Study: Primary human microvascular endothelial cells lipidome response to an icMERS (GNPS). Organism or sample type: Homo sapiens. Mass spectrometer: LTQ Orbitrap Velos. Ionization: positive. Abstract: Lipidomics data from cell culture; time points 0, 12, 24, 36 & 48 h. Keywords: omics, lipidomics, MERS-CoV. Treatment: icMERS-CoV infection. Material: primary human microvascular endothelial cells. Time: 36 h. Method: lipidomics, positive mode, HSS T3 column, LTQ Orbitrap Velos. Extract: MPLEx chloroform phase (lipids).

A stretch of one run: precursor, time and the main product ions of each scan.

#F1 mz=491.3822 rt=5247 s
175.174 (12), 179.206 (25), 192.208 (18), 212.169 (11), 224.019 (10), 265.278 (10), 267.035 (15), 270.310 (49), 322.184 (9), 338.360 (12), 355.183 (21), 379.291 (20), 387.922 (14), 403.384 (12), 406.094 (29), 407.033 (11), 415.458 (15), 429.433 (9), 431.382 (82), 432.437 (31), 435.268 (19), 449.385 (11), 464.459 (11), 473.347 (59), 474.481 (100), 475.551 (16), 482.075 (11), 483.523 (18)

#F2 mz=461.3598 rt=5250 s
83.064 (10), 141.133 (77), 149.087 (10), 155.159 (54), 167.069 (5), 287.027 (2), 289.164 (100), 293.203 (1), 302.080 (6), 303.215 (76), 306.183 (1), 307.235 (35), 321.214 (30), 401.291 (2), 403.156 (2), 431.503 (1), 443.475 (4), 444.346 (3)

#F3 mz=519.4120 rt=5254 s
147.047 (8), 180.941 (11), 273.020 (19), 281.177 (11), 294.850 (11), 303.079 (9), 309.350 (8), 324.971 (11), 331.794 (17), 361.418 (13), 383.230 (12), 387.211 (8), 393.295 (14), 402.282 (8), 407.277 (9), 425.415 (8), 428.934 (9), 431.327 (12), 459.389 (16), 460.316 (9), 461.205 (15), 462.393 (8), 463.499 (12), 477.377 (9), 492.475 (12), 501.547 (100), 502.404 (18), 503.436 (25)

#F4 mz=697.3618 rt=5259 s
151.184 (3), 305.256 (15), 311.333 (16), 323.352 (100), 340.090 (31), 467.756 (3), 469.165 (3), 552.800 (2), 556.570 (3), 573.558 (5), 580.760 (16), 581.376 (2), 599.650 (2), 609.331 (2), 610.526 (4), 611.751 (2), 612.427 (6), 615.641 (2), 634.406 (3), 637.396 (5), 639.396 (3), 659.753 (3), 660.784 (2), 670.434 (4), 678.164 (4), 678.941 (16), 679.822 (27), 680.451 (77)

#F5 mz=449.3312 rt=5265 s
85.106 (38), 100.133 (11), 141.115 (100), 142.154 (92), 148.969 (4), 150.011 (3), 151.133 (3), 169.199 (4), 281.236 (3), 287.744 (8), 289.027 (41), 290.130 (97), 291.161 (87), 303.089 (4), 307.253 (8), 308.133 (27), 309.280 (44), 337.182 (3), 364.102 (6), 365.293 (4), 376.355 (8), 389.205 (6), 391.318 (9), 393.190 (3), 413.298 (3), 431.420 (17), 432.359 (4), 433.109 (3)

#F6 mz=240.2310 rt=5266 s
85.063 (1), 86.117 (9), 99.013 (3), 111.090 (2), 134.072 (2), 135.071 (2), 136.069 (5), 138.172 (8), 140.076 (6), 143.141 (10), 166.201 (6), 180.087 (22), 181.169 (51), 182.028 (70), 183.227 (6), 184.130 (3), 194.220 (38), 195.089 (9), 196.039 (1), 207.223 (4), 209.101 (3), 212.176 (8), 222.229 (40), 223.268 (17), 240.228 (100)

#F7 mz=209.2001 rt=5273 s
100.116 (3), 139.179 (8), 149.045 (100), 153.178 (2), 166.187 (1), 167.042 (57), 168.010 (3), 182.175 (11), 191.080 (72)

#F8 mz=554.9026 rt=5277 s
249.930 (2), 270.252 (3), 271.189 (2), 283.265 (2), 314.209 (3), 382.690 (2), 383.464 (2), 469.420 (9), 470.355 (14), 471.235 (3), 494.869 (5), 495.585 (6), 497.502 (2), 514.089 (2), 536.583 (17), 537.809 (100), 538.561 (8), 547.008 (4)

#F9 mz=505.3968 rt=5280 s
225.099 (20), 253.013 (8), 267.332 (13), 283.174 (10), 307.251 (10), 311.114 (10), 333.258 (16), 360.026 (14), 375.403 (9), 376.404 (9), 393.105 (22), 405.365 (9), 406.227 (15), 420.465 (58), 421.190 (11), 432.169 (14), 434.235 (9), 445.431 (30), 446.033 (10), 447.357 (10), 461.449 (9), 471.113 (12), 474.114 (15), 487.468 (100), 488.299 (45), 489.358 (10), 496.732 (94), 497.370 (18)

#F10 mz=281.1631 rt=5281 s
132.836 (14), 145.887 (14), 149.023 (57), 150.026 (94), 151.028 (100), 260.154 (15), 264.241 (16), 281.163 (32)

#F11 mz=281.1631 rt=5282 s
123.107 (2), 149.138 (11), 150.111 (11), 151.122 (13), 164.104 (1), 179.197 (3), 181.029 (2), 193.205 (2), 205.079 (20), 206.173 (40), 207.098 (100), 221.188 (2), 235.289 (2), 245.252 (2), 263.290 (9), 264.212 (5)

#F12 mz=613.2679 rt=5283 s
123.126 (3), 221.209 (2), 239.225 (44), 265.192 (3), 340.057 (14), 355.198 (5), 355.866 (4), 357.047 (12), 358.119 (7), 377.195 (2), 418.217 (2), 443.818 (5), 451.461 (4), 469.365 (2), 470.366 (2), 497.534 (3), 502.389 (3), 503.405 (2), 528.271 (6), 553.332 (7), 553.966 (2), 555.350 (2), 567.533 (2), 584.340 (6), 587.078 (2), 595.109 (15), 596.292 (100), 597.211 (4)

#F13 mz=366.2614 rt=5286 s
197.058 (100), 206.060 (36), 222.205 (37), 279.976 (41), 322.309 (41), 366.264 (76)

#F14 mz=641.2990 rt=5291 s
249.211 (5), 267.273 (49), 283.327 (4), 340.093 (16), 393.348 (1), 441.256 (1), 468.293 (1), 494.043 (1), 496.732 (1), 506.019 (2), 524.627 (2), 527.543 (1), 537.076 (1), 556.259 (6), 557.313 (2), 559.420 (1), 581.102 (2), 590.540 (1), 621.305 (2), 622.880 (20), 624.240 (100), 624.932 (2), 625.604 (2)

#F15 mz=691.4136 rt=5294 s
301.102 (12), 413.390 (100), 414.051 (1), 479.552 (1), 586.440 (1), 606.375 (1), 627.190 (1), 631.476 (3), 633.003 (2), 635.322 (1), 645.831 (1), 648.498 (1), 650.264 (2), 665.807 (1), 673.720 (4), 674.632 (6), 675.392 (3)

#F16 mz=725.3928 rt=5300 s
229.807 (8), 263.208 (6), 340.086 (30), 352.337 (6), 362.411 (16), 364.107 (13), 365.374 (21), 440.523 (5), 542.788 (8), 574.392 (7), 577.701 (7), 580.704 (7), 585.532 (7), 594.673 (7), 596.821 (9), 608.923 (100), 622.197 (6), 627.711 (44), 641.039 (7), 664.697 (9), 666.688 (58), 667.630 (7), 681.025 (6), 690.678 (8), 707.062 (60), 707.963 (64), 708.622 (51), 717.239 (14)

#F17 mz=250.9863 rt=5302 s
92.020 (2), 97.106 (1), 98.907 (1), 102.895 (1), 167.993 (3), 176.051 (3), 214.895 (1), 223.976 (22), 233.119 (2), 241.986 (66), 250.987 (100)

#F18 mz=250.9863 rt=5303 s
108.024 (11), 117.117 (4), 119.021 (3), 123.053 (15), 127.162 (6), 135.104 (2), 139.142 (10), 147.121 (3), 149.125 (3), 162.119 (2), 166.173 (2), 167.995 (5), 169.187 (4), 175.017 (33), 176.209 (14), 178.132 (5), 189.093 (4), 191.088 (8), 193.239 (15), 205.146 (10), 207.259 (13), 209.168 (18), 223.157 (3), 223.952 (3), 233.178 (100), 234.194 (7), 235.184 (6)

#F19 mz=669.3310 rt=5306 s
125.094 (1), 151.180 (2), 295.296 (63), 311.316 (2), 340.035 (30), 340.952 (1), 371.398 (1), 393.209 (1), 436.267 (3), 479.493 (2), 481.673 (2), 483.488 (1), 501.474 (2), 526.602 (1), 534.700 (2), 538.705 (2), 552.649 (12), 554.893 (2), 571.730 (1), 584.373 (1), 613.716 (1), 646.818 (2), 649.281 (2), 651.305 (22), 652.327 (100), 660.626 (3)

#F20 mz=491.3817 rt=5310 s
160.085 (5), 179.037 (9), 240.226 (6), 267.956 (8), 270.260 (14), 282.999 (7), 287.135 (7), 322.317 (10), 323.382 (7), 333.335 (5), 341.846 (6), 355.361 (9), 361.380 (19), 366.915 (12), 379.158 (14), 380.062 (5), 391.235 (9), 404.009 (17), 406.109 (11), 430.227 (6), 431.417 (11), 433.362 (26), 435.235 (34), 446.727 (15), 455.248 (15), 464.756 (16), 473.534 (100), 482.963 (46)

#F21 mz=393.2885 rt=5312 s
113.142 (26), 132.973 (4), 149.001 (76), 150.148 (43), 151.115 (28), 155.144 (6), 167.082 (9), 168.187 (11), 169.090 (4), 184.959 (10), 257.078 (5), 263.297 (3), 279.188 (16), 280.172 (82), 281.241 (100), 282.941 (3), 305.286 (4), 308.970 (7), 319.170 (5), 319.836 (5), 333.405 (15), 334.235 (5), 337.344 (8), 347.345 (11), 351.209 (6), 352.052 (3), 366.252 (3), 376.326 (92)

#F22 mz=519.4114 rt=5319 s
123.100 (20), 157.177 (14), 207.060 (14), 256.128 (11), 259.130 (12), 291.883 (15), 295.369 (22), 311.195 (13), 327.344 (9), 363.194 (9), 373.347 (16), 379.399 (15), 395.429 (11), 401.253 (12), 431.725 (13), 433.732 (23), 434.828 (11), 449.539 (13), 459.361 (9), 461.195 (23), 475.115 (17), 478.365 (13), 491.517 (9), 492.528 (11), 501.464 (100), 502.460 (37), 503.347 (49), 504.311 (26)

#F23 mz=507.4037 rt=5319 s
106.025 (100), 107.918 (81), 203.172 (87), 347.293 (92), 484.299 (87)

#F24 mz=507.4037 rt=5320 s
167.988 (17), 205.030 (27), 223.068 (24), 225.108 (33), 253.147 (53), 271.183 (23), 283.013 (22), 303.277 (22), 306.233 (22), 307.261 (21), 312.311 (17), 351.264 (23), 352.221 (21), 366.215 (26), 371.241 (34), 395.267 (18), 421.771 (66), 447.368 (29), 448.156 (77), 449.322 (97), 457.876 (25), 461.391 (18), 465.559 (21), 477.326 (49), 489.473 (80), 490.378 (70), 495.452 (31), 498.897 (100)

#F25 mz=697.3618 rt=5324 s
153.090 (2), 165.213 (2), 207.035 (4), 209.106 (3), 311.353 (20), 323.284 (95), 327.203 (2), 340.119 (23), 386.471 (6), 420.416 (3), 439.197 (2), 441.333 (2), 475.310 (3), 553.924 (4), 563.605 (2), 573.526 (2), 579.351 (2), 580.831 (18), 599.593 (3), 611.346 (2), 638.216 (3), 639.647 (3), 661.542 (2), 667.448 (3), 678.231 (8), 678.936 (3), 680.198 (100), 681.050 (4)

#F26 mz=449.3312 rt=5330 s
140.178 (2), 141.153 (68), 142.130 (81), 149.103 (10), 150.008 (4), 151.188 (3), 167.111 (3), 289.096 (37), 290.189 (86), 291.299 (100), 304.115 (3), 307.334 (7), 308.358 (33), 309.277 (26), 333.230 (3), 363.237 (2), 364.042 (3), 365.134 (3), 370.302 (2), 386.306 (2), 387.058 (2), 391.173 (6), 392.153 (4), 403.426 (2), 430.079 (3), 431.467 (17), 432.398 (6), 441.141 (7)

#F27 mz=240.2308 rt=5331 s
58.969 (4), 71.030 (2), 98.116 (8), 112.153 (5), 119.155 (10), 123.167 (15), 127.133 (3), 134.103 (4), 136.134 (6), 156.146 (7), 180.222 (81), 181.219 (56), 182.036 (100), 193.217 (3), 194.204 (94), 207.060 (2), 222.131 (53), 225.153 (3)

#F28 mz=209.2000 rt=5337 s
139.119 (13), 149.027 (100), 167.036 (53), 173.043 (1), 182.209 (9), 190.001 (3), 191.091 (88)

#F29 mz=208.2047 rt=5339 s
182.188 (1), 208.205 (100)

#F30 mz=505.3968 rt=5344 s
157.115 (22), 168.210 (14), 169.105 (16), 174.194 (12), 237.282 (23), 280.913 (29), 283.297 (12), 359.305 (14), 361.934 (27), 365.158 (16), 416.113 (11), 417.306 (16), 421.052 (38), 421.781 (15), 431.261 (18), 433.404 (11), 445.391 (38), 449.149 (11), 459.279 (14), 469.179 (35), 471.309 (27), 475.539 (13), 486.205 (16), 487.737 (100), 488.590 (82), 489.365 (14), 496.871 (62), 497.588 (22)
